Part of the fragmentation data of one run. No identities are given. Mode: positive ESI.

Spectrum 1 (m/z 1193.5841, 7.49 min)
273.0283 39;
274.0306 4;
413.1849 100;
414.1879 22;
415.1898 3;
803.3816 46;
804.3835 19;
805.3854 5

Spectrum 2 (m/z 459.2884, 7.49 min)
145.1203 31;
146.1246 6;
175.0164 14;
199.0232 4;
201.0282 3;
228.0089 3;
245.0534 3;
251.0370 4;
255.0842 4;
256.0094 3;
256.0800 3;
263.0670 5;
263.1143 3;
273.0903 3;
307.0284 3;
307.9724 4;
315.1484 4;
319.1284 100;
320.1324 9;
323.9848 3;
325.9222 3;
369.9266 3;
415.1892 8;
416.1979 4;
441.3297 4;
457.3044 6;
457.3570 11;
459.2857 22

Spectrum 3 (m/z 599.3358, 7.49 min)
105.0332 19;
111.0425 3;
123.0438 8;
138.0413 3;
177.0898 27;
183.1013 5;
195.0959 3;
251.0424 2;
265.0815 9;
337.1434 3;
377.1952 100;
378.1976 20;
379.1995 4;
405.2344 2;
477.2940 4;
478.2973 3;
595.3803 2;
596.3809 15;
597.3890 5

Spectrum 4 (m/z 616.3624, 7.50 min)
101.0593 2;
105.0325 16;
106.0371 3;
111.0439 8;
123.0423 5;
129.0554 2;
137.0350 4;
177.0897 36;
178.0927 3;
179.0970 3;
183.1012 2;
201.1118 4;
265.0850 8;
337.1358 2;
377.1950 100;
378.1973 23;
379.1999 5;
405.2379 12;
459.1790 2;
477.2956 5;
478.3009 3;
599.3343 16;
600.3359 4

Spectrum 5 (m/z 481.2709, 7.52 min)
134.0989 2;
145.1163 2;
148.1158 3;
153.0658 2;
155.1043 3;
163.1491 3;
175.0133 3;
185.1141 2;
202.1192 2;
236.1190 2;
241.2433 3;
243.9995 2;
251.0454 8;
252.0491 4;
254.1336 5;
263.2014 3;
301.2832 3;
310.1956 2;
320.1315 2;
341.1101 14;
342.1095 2;
355.3300 3;
413.1840 4;
461.2825 4;
462.3902 2;
466.3698 3;
478.4261 3;
481.2676 100

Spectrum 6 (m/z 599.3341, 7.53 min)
105.0329 19;
111.0426 8;
112.0450 3;
123.0436 2;
137.0355 5;
177.0897 38;
178.0923 6;
183.0985 6;
201.1112 9;
228.1317 3;
255.1589 2;
265.0844 10;
273.1671 5;
328.1862 6;
328.6906 4;
377.1953 100;
378.1968 18;
379.2009 3;
401.2154 9;
405.2396 3;
428.2356 5;
428.7408 4;
473.2721 3;
477.2946 4;
596.3839 8;
597.3875 4

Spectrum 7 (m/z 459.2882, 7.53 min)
141.0922 2;
145.1211 53;
146.1231 4;
175.0147 29;
175.1500 2;
177.0866 2;
193.0236 3;
201.0311 3;
202.0343 2;
213.9378 4;
219.0393 3;
231.0820 3;
245.0576 2;
251.0432 4;
263.0670 7;
297.0294 4;
303.1390 2;
306.2659 3;
315.1742 4;
319.1304 100;
320.1328 25;
321.1315 6;
415.0067 2;
415.1837 4;
416.1929 2;
425.3660 3;
457.2455 7;
459.2861 39

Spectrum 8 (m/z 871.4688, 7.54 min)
185.1130 9;
341.1112 31;
342.1150 6;
481.2677 100;
482.2707 27;
483.2737 6

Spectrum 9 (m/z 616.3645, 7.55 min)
105.0332 10;
177.0898 28;
178.0947 5;
265.0814 4;
377.1942 100;
378.1983 20;
379.2009 5;
405.2388 6;
406.2436 3;
459.1773 3;
477.3008 5;
599.3342 10;
600.3350 4

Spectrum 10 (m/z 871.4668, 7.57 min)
185.1146 12;
191.0058 2;
196.9972 6;
341.1116 37;
342.1165 7;
343.1069 2;
473.2797 3;
481.2670 100;
482.2713 34;
482.3520 2;
483.2722 6

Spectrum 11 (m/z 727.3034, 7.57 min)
101.0533 3;
117.0927 3;
137.0596 2;
149.0598 4;
162.1019 2;
178.1120 2;
203.0245 2;
221.1245 2;
224.9995 2;
227.1272 2;
235.1769 3;
251.0474 3;
273.0255 2;
285.1310 2;
335.1848 2;
337.1026 100;
338.1057 23;
339.1021 3;
343.2064 2;
365.1274 3;
394.1024 2;
400.1841 2;
428.0230 2;
503.2798 2;
672.8098 3;
723.4334 5;
724.4368 4;
725.3261 3

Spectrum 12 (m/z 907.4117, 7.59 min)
105.0322 16;
111.0442 12;
117.0884 4;
163.0735 16;
169.0823 5;
177.0904 20;
178.0968 4;
201.0437 4;
217.0489 4;
341.1124 4;
385.1664 9;
399.1764 5;
470.2769 4;
481.2651 6;
483.2214 5;
516.3156 7;
545.2381 12;
546.2380 10;
579.3762 4;
585.2664 6;
692.3315 6;
785.3702 10;
786.3758 4;
903.4604 7;
904.4347 4;
904.5591 4;
905.4834 6;
907.4064 100

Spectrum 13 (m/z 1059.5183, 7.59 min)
111.0448 6;
119.0890 4;
165.0989 4;
166.0748 4;
177.0872 12;
201.1132 11;
283.1149 4;
315.1783 8;
359.9771 4;
423.1972 4;
447.2328 4;
483.2122 6;
560.8019 4;
599.2799 5;
600.2920 4;
683.3241 9;
737.3641 7;
745.3366 5;
746.3423 5;
747.3594 5;
799.3794 11;
937.4797 7;
945.4532 4;
946.4356 8;
1054.5516 4;
1055.5587 7;
1056.5560 6;
1059.5132 100

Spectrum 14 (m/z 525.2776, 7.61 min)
95.0472 5;
101.0633 5;
105.0341 7;
107.0490 8;
135.0802 49;
136.0828 15;
145.1213 37;
177.0891 18;
178.0928 7;
199.1683 17;
200.1734 21;
202.1785 7;
215.0517 6;
225.0762 12;
243.0967 19;
251.0466 7;
291.0768 26;
357.9882 5;
378.1996 10;
385.1180 100;
386.1204 30;
387.1184 7;
387.2071 19;
403.1299 8;
489.3461 5;
508.3867 8;
522.2144 8;
523.3649 6

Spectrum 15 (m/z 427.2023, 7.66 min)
120.0935 1;
123.1193 1;
135.0283 1;
149.1313 1;
163.0545 1;
185.1522 1;
187.1524 1;
191.1815 2;
237.0895 1;
244.1889 1;
251.0467 2;
252.0455 2;
273.0276 52;
273.2524 2;
274.0299 8;
275.0335 1;
287.1985 1;
291.0364 3;
307.2606 2;
312.2480 2;
314.0616 1;
314.2143 1;
331.2218 2;
408.3698 2;
412.3730 1;
425.2896 3;
425.3272 5;
427.2002 100

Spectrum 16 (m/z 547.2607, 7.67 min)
105.0690 3;
112.0834 3;
133.0672 4;
141.1124 32;
142.1138 3;
145.1211 14;
146.1247 4;
149.0560 3;
185.1152 6;
225.0748 8;
226.0775 3;
243.0878 7;
244.0930 3;
299.1542 3;
355.2111 3;
383.2555 5;
387.2130 8;
388.1132 3;
388.2179 5;
407.0994 5;
439.3195 5;
527.3707 21;
528.3719 17;
529.3751 6;
544.2975 3;
545.2009 3;
545.3663 3;
547.2570 100

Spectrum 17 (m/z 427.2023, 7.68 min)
107.1162 4;
133.1367 4;
134.1412 4;
137.1169 4;
141.1698 5;
148.1577 4;
167.1900 4;
197.1983 4;
204.2380 4;
208.7842 4;
215.0830 4;
222.1825 8;
223.1773 5;
229.2633 4;
233.1728 4;
241.1767 4;
251.1288 4;
252.1326 6;
260.7192 5;
269.2447 4;
273.1133 100;
274.1173 14;
278.2564 5;
288.2785 5;
291.1264 6;
296.2807 4;
307.3560 5;
331.3268 4

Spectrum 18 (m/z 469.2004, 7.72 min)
105.0996 29;
117.1323 7;
123.1201 11;
159.1867 7;
175.1235 18;
177.2016 56;
177.2303 10;
193.1456 11;
203.1643 8;
257.2319 22;
273.2025 18;
275.2494 20;
345.3167 11;
361.3223 14;
362.3310 7;
379.3474 20;
380.3455 9;
427.4707 100;
428.4715 30;
439.4424 11;
440.4369 9;
449.6669 71;
450.6707 42;
451.6779 9;
462.1178 12;
466.6582 10;
466.7015 43;
467.6713 15

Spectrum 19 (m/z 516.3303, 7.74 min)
105.0679 35;
137.1728 8;
144.1194 8;
145.1118 9;
175.1640 18;
177.1459 100;
178.1490 18;
191.0921 9;
215.1910 8;
221.2122 20;
235.1994 9;
243.1888 9;
248.2048 13;
266.2222 15;
268.2245 8;
278.8033 10;
298.2864 9;
313.3719 12;
322.2176 9;
323.3018 9;
344.8604 10;
373.1961 9;
378.3182 14;
458.3420 8;
498.5121 9;
508.0135 12;
513.3958 52;
514.3974 28

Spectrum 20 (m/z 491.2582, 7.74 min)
105.0654 36;
106.0692 6;
111.0788 6;
123.0806 5;
132.9899 5;
145.1665 5;
157.1460 5;
163.1752 6;
175.0744 5;
177.1456 100;
178.1497 26;
203.2446 6;
248.2040 19;
249.2198 5;
251.1320 7;
252.3119 6;
266.2177 7;
300.3401 5;
319.2300 21;
322.2980 5;
350.0346 6;
362.8279 6;
401.4772 6;
422.9367 6;
428.4094 7;
473.4465 20;
474.4585 10;
489.4814 6

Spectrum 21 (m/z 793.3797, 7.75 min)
101.0573 3;
105.0338 6;
123.0461 3;
177.0899 14;
178.0972 5;
215.1254 3;
255.1136 5;
255.1740 3;
293.2212 4;
341.2621 4;
359.2682 4;
366.1442 5;
379.2031 4;
384.3112 4;
429.2661 4;
523.2852 5;
550.3051 4;
629.3402 4;
650.3638 3;
669.3445 3;
671.3417 8;
707.5035 3;
723.4272 3;
773.5035 5;
789.4214 5;
790.5233 7;
791.5282 7;
793.3759 100

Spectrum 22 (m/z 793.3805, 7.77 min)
105.0324 6;
111.0425 6;
123.0441 3;
129.0547 3;
177.0901 15;
178.0934 4;
201.1104 4;
215.1250 5;
251.0461 3;
341.2709 3;
378.1965 3;
399.1777 3;
415.2290 4;
449.3268 2;
471.2318 2;
509.3153 2;
555.3860 3;
669.3456 3;
671.3463 2;
701.4463 4;
709.4047 2;
723.4276 2;
774.5106 3;
790.4265 2;
790.5377 4;
791.4326 2;
791.5347 5;
793.3763 100

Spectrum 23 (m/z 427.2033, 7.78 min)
127.0522 3;
127.1105 3;
139.0756 3;
141.1179 2;
144.0954 2;
149.1313 4;
153.0928 4;
164.0635 3;
175.0237 3;
178.0934 3;
179.1776 3;
191.1746 2;
213.1708 4;
217.1602 3;
217.1983 3;
221.0329 3;
252.0468 2;
253.0516 3;
273.0288 27;
274.0315 3;
275.0365 5;
287.0377 2;
307.2622 6;
308.2588 4;
407.3242 4;
411.3560 3;
425.2048 3;
427.2003 100

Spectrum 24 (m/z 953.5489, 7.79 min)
165.0975 3;
177.0900 5;
183.0972 4;
201.1096 6;
273.1647 4;
313.2377 4;
401.2143 6;
423.1941 5;
441.2095 7;
442.2053 4;
465.3592 4;
471.2668 3;
495.2444 6;
496.2604 3;
549.3346 3;
641.3115 3;
642.3140 6;
681.3880 8;
682.3672 3;
695.3650 7;
726.3422 3;
735.4327 6;
841.4198 7;
949.6056 9;
950.4183 5;
950.5960 3;
951.4282 3;
953.5447 100

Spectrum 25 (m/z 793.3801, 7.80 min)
111.0428 26;
129.0522 25;
177.0904 25;
215.1292 16;
309.2820 22;
366.1365 17;
401.2172 18;
415.2330 47;
421.2917 14;
429.2495 27;
455.2253 23;
469.2382 13;
509.3114 17;
557.3058 19;
563.3453 13;
629.3528 39;
669.3374 36;
670.3420 17;
701.4385 16;
702.4592 13;
755.4886 15;
756.5017 14;
773.4844 26;
774.4991 20;
790.5256 35;
791.4645 15;
791.5400 38;
793.3759 100

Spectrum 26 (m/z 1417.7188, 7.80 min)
105.0312 2;
111.0430 2;
177.0890 4;
178.0939 2;
183.1037 1;
201.1105 7;
255.1563 2;
273.1673 2;
274.1719 1;
377.1933 4;
378.1979 2;
383.2072 2;
384.2099 1;
401.2133 3;
402.2214 2;
474.2741 1;
577.3000 2;
601.3195 2;
602.3276 2;
674.3784 1;
745.3362 1;
895.4661 2;
999.4751 2;
1412.7603 6;
1413.7615 10;
1414.7657 9;
1415.7675 5;
1417.7129 100

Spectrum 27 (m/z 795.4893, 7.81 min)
93.0694 2;
105.0349 1;
129.0554 3;
172.0876 2;
177.0885 1;
183.1028 2;
273.1688 3;
378.1852 1;
395.2162 1;
395.2564 2;
450.2818 2;
451.2260 2;
455.2184 4;
515.2363 2;
523.2802 4;
542.3633 2;
577.2994 2;
630.3521 2;
669.3453 5;
709.4100 2;
710.4376 2;
723.4277 3;
774.5060 2;
792.5391 3;
793.3650 1;
793.4467 2;
793.5434 2;
795.4851 100

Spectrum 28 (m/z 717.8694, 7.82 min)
105.0328 42;
111.0416 10;
129.0532 20;
133.0854 13;
177.0904 43;
201.1130 15;
277.2145 10;
310.2206 11;
313.1654 15;
325.2849 10;
377.1951 71;
378.1960 11;
399.1768 12;
401.2101 13;
406.3243 9;
428.2369 16;
448.1918 11;
457.1708 12;
512.5906 10;
599.2779 13;
608.1553 10;
709.3502 11;
715.0007 10;
715.3445 11;
715.4559 20;
715.5560 10;
715.9179 12;
716.3643 100

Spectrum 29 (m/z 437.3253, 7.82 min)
107.0844 3;
119.0825 3;
147.0602 3;
147.1133 3;
156.0962 4;
159.0260 3;
181.1041 4;
195.1257 5;
204.1678 3;
205.0836 3;
215.0209 3;
239.1541 3;
251.0493 7;
252.0544 3;
259.1305 4;
310.2732 5;
311.2716 5;
342.3083 3;
368.1595 4;
399.3164 7;
399.3454 3;
417.3283 5;
418.2246 3;
418.3263 3;
422.3511 3;
435.2307 3;
435.3105 12;
437.3225 100

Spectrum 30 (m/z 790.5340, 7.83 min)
101.0594 13;
111.0423 39;
129.0527 32;
147.0700 11;
177.0903 11;
201.1105 11;
215.1275 53;
216.1302 11;
341.2667 41;
415.2296 38;
429.2468 23;
455.2276 16;
523.2877 19;
541.3718 30;
543.2881 12;
559.3719 25;
629.3548 33;
630.3524 17;
669.3395 16;
688.4338 14;
701.4345 12;
702.4510 16;
755.4947 25;
756.4929 20;
773.5034 61;
774.5077 31;
775.5091 23;
790.5275 100

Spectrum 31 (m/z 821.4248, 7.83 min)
105.0314 9;
111.0446 5;
139.1084 3;
177.0900 15;
178.0974 4;
183.1020 4;
201.1104 2;
255.1582 2;
305.0713 2;
359.1193 3;
377.2000 4;
399.1753 5;
423.2031 3;
495.2544 4;
527.2239 3;
545.2357 4;
578.3002 4;
579.3051 3;
599.2817 22;
600.2831 10;
601.2795 5;
617.2929 20;
618.2956 13;
619.3064 3;
681.2655 6;
819.3976 3;
819.5657 3;
821.4213 100

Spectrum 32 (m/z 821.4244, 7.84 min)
105.0320 6;
111.0432 2;
177.0892 13;
178.0954 2;
183.0959 1;
201.1105 3;
241.1052 1;
255.1560 2;
305.0732 2;
345.1293 2;
377.1984 2;
477.2443 3;
495.2532 3;
577.2997 2;
578.3008 4;
579.3087 2;
599.2787 11;
600.2854 5;
601.2885 2;
617.2908 16;
618.2937 6;
619.2900 2;
681.2636 2;
682.2573 1;
800.4440 2;
817.4000 2;
818.4031 2;
821.4197 100

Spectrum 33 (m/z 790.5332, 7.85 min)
101.0600 39;
111.0422 61;
115.0728 12;
129.0521 41;
179.1087 13;
201.1078 14;
215.1271 18;
341.2661 48;
359.2769 13;
383.1658 12;
415.2339 49;
416.2357 18;
417.2372 16;
429.2450 26;
438.2096 14;
555.3914 28;
573.4084 15;
629.3514 37;
630.3535 13;
701.4486 43;
702.4501 19;
755.4825 14;
773.5070 55;
774.5073 33;
775.5162 17;
788.5128 19;
788.6117 42;
790.5289 100

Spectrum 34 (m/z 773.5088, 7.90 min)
101.0572 34;
111.0446 52;
129.0531 39;
147.0650 15;
215.1266 18;
273.1718 21;
301.1993 18;
337.1082 17;
341.2663 59;
365.1299 16;
367.1491 15;
401.2171 22;
415.2307 100;
416.2354 16;
429.2455 71;
430.2563 18;
541.3708 50;
555.3859 19;
557.2983 17;
601.3269 19;
629.3524 87;
630.3514 32;
643.3668 16;
669.4182 23;
688.4406 19;
755.4896 38;
756.4985 18;
773.5055 34

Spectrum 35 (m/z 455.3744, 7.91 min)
124.0471 9;
131.9708 9;
133.0831 10;
135.1160 9;
141.1205 10;
151.0945 20;
163.1109 10;
175.0128 15;
177.0866 9;
178.1729 9;
183.1405 10;
185.1315 12;
192.1792 12;
195.1395 9;
215.0354 9;
279.2364 11;
305.2854 9;
323.2574 16;
361.3269 41;
362.3298 21;
386.2247 9;
413.1817 9;
431.1753 9;
439.1992 32;
440.1937 21;
441.3556 11;
453.3211 11;
455.3724 100

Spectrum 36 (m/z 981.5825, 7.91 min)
101.0583 4;
111.0442 6;
201.1070 5;
211.1494 2;
257.1691 4;
441.2160 3;
485.2575 3;
496.3004 3;
563.3502 4;
569.2513 3;
570.2527 2;
577.2930 2;
655.3347 3;
709.3711 4;
710.3777 3;
763.4499 3;
764.4638 3;
855.4362 5;
856.4384 2;
857.4392 6;
909.5197 10;
910.5079 4;
961.5693 3;
976.6318 3;
977.6209 8;
978.6251 3;
979.6526 3;
981.5760 100

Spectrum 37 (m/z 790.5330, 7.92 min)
101.0591 11;
111.0436 39;
129.0528 40;
201.1093 15;
215.1269 34;
273.1620 11;
301.1992 13;
309.2750 11;
327.2533 12;
341.2656 22;
345.2609 11;
355.2820 16;
415.2303 24;
429.2479 29;
429.3008 11;
437.2112 10;
541.3682 19;
555.3876 12;
556.4044 11;
559.3796 12;
629.3591 16;
669.4198 11;
701.4621 21;
755.4965 18;
773.5000 53;
774.5037 27;
788.5966 14;
790.5299 100

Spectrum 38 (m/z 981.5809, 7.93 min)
111.0458 3;
129.0522 3;
147.0626 3;
148.0842 3;
301.0848 3;
360.2825 3;
383.3203 3;
417.2411 3;
441.2153 3;
485.2483 4;
495.2923 4;
535.3207 4;
567.4598 3;
616.3509 4;
631.4221 3;
641.3096 3;
656.3248 4;
695.3981 5;
709.3956 4;
709.4059 4;
763.4609 3;
856.4495 5;
857.4453 3;
909.5212 3;
910.5240 3;
977.6298 4;
978.6333 4;
981.5742 100

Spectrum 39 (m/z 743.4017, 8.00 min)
105.0315 9;
111.0430 3;
123.0403 6;
149.0245 5;
177.0900 5;
178.0918 5;
199.1684 15;
200.1725 3;
201.1756 5;
239.0588 3;
241.1568 3;
243.1368 4;
363.2462 11;
371.2329 3;
377.1957 7;
378.2004 4;
379.2027 5;
381.1060 5;
385.2335 37;
385.3138 3;
386.2332 4;
399.2858 5;
569.7620 3;
600.3751 5;
739.4435 3;
740.4611 5;
741.5265 3;
743.3955 100

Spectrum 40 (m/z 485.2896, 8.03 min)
105.0328 1;
177.0910 1;
178.0943 1;
179.0958 1;
405.3531 1;
465.4029 1;
485.2867 100

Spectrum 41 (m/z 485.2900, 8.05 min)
105.0320 1;
177.0895 1;
178.0939 1;
179.0967 1;
405.3565 1;
485.2871 100

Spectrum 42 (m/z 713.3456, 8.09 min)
105.0331 9;
111.0436 5;
117.0904 2;
123.0438 3;
129.0522 3;
166.9880 2;
177.0897 20;
178.0921 3;
183.1000 3;
196.9927 4;
201.1075 3;
337.1031 3;
353.3006 5;
365.1330 11;
366.1383 4;
367.1462 3;
377.1917 9;
378.2020 3;
379.1990 4;
380.2090 3;
399.1718 4;
417.1922 4;
470.3497 3;
577.3174 3;
692.3693 4;
710.4992 3;
711.5224 3;
713.3415 100

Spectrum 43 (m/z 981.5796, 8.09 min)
101.0576 2;
111.0413 4;
183.0978 1;
201.1101 4;
202.1163 1;
273.1678 2;
341.2648 3;
342.2649 4;
423.1942 2;
441.2084 5;
495.2536 5;
496.2633 2;
509.3018 5;
510.3112 2;
563.3571 2;
641.3138 4;
642.3181 2;
695.3622 4;
696.3666 1;
709.4153 6;
710.4064 2;
763.4666 4;
764.4619 2;
841.4203 4;
909.5098 2;
977.6220 3;
978.6213 2;
981.5764 100

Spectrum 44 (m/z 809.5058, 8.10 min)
111.0421 4;
149.0972 2;
189.1019 2;
215.1268 3;
255.1134 2;
261.1858 2;
341.2680 3;
342.2676 2;
353.2994 3;
430.2516 3;
451.2368 3;
453.2099 3;
460.3214 3;
469.2413 7;
485.2802 3;
509.3144 6;
528.2966 2;
529.3710 2;
537.3061 4;
574.3188 2;
577.2928 3;
577.3663 3;
644.3677 4;
683.3544 3;
685.3551 2;
723.4298 6;
807.5784 3;
809.5013 100

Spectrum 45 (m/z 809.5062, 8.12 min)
111.0427 1;
197.1136 1;
215.1239 1;
255.1196 1;
301.2004 1;
341.2682 1;
383.1649 1;
437.3226 1;
447.3149 1;
469.2376 3;
470.2429 1;
485.2763 1;
506.2904 1;
509.3068 3;
516.3101 1;
537.3019 1;
555.3301 1;
577.3671 2;
578.3733 1;
683.3613 2;
684.3682 1;
723.4265 2;
770.5116 1;
771.5145 1;
788.5280 2;
805.5516 2;
806.5525 2;
809.5027 100

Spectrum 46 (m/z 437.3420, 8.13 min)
95.0840 4;
109.1026 9;
119.0477 4;
119.0860 5;
146.1094 4;
149.0988 7;
149.1312 6;
153.0313 4;
153.0977 5;
155.0105 11;
159.0209 4;
169.1014 6;
171.1162 4;
173.1285 6;
179.0977 4;
188.1163 4;
192.1792 4;
197.1297 4;
199.1555 5;
223.1233 6;
227.1384 5;
241.2030 5;
284.1716 4;
294.1888 4;
307.1641 4;
389.2862 4;
435.1559 4;
437.3387 100

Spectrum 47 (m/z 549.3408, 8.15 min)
93.0674 5;
105.0328 5;
110.0695 5;
119.0867 6;
129.0680 5;
133.0568 5;
135.0836 5;
152.0809 5;
161.0613 7;
163.0677 6;
163.1337 5;
185.0788 5;
203.0993 6;
240.1573 5;
281.9238 6;
309.2718 5;
390.2477 5;
430.3582 6;
449.3806 30;
450.3879 12;
451.3328 5;
452.7531 5;
467.4104 8;
471.3627 28;
472.3602 8;
515.9945 5;
527.9723 5;
549.3402 100

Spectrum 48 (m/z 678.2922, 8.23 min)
105.0323 11;
123.0420 11;
133.0818 10;
177.0901 28;
178.0913 17;
201.1069 8;
255.1544 10;
283.2647 8;
291.0785 9;
309.2781 8;
337.1043 62;
365.1353 100;
366.1382 27;
377.1973 19;
377.2612 7;
378.1980 7;
395.2722 39;
396.2704 14;
401.2188 12;
466.3287 10;
598.4868 12;
603.4595 10;
675.4489 13;
675.5831 14;
676.3479 8;
676.4551 10;
676.5833 10;
678.2891 56

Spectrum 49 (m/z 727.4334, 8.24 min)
141.1625 12;
223.1427 8;
224.1487 2;
363.3023 9;
364.3035 5;
365.1347 100;
366.1375 27;
367.1381 4

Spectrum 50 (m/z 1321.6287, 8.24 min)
105.0334 1;
177.0901 9;
178.0920 2;
201.1103 5;
255.1626 3;
377.1951 5;
378.2013 3;
379.2095 1;
383.2021 2;
511.2478 1;
577.3017 1;
578.3056 1;
745.3406 3;
746.3431 2;
747.3380 1;
799.3901 4;
858.3391 1;
945.4460 8;
946.4417 2;
977.5132 1;
999.5074 2;
1199.6010 2;
1316.6868 2;
1317.6757 5;
1318.6837 8;
1319.5626 2;
1319.6851 3;
1321.6334 100

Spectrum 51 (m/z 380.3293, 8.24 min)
99.1153 10;
105.0675 8;
126.1328 5;
129.0703 4;
131.0815 6;
141.1629 100;
142.1656 23;
149.0255 9;
150.0235 5;
151.0285 5;
159.1162 5;
171.1187 4;
185.1477 5;
188.1572 5;
195.1256 4;
223.1424 57;
224.1493 12;
241.1660 5;
252.1341 4;
287.2632 5;
313.2909 4;
343.1841 5;
361.3096 5;
363.3091 7;
364.2958 4

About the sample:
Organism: Homo sapiens
MS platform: maXis
Sample: material: skin swab
Project: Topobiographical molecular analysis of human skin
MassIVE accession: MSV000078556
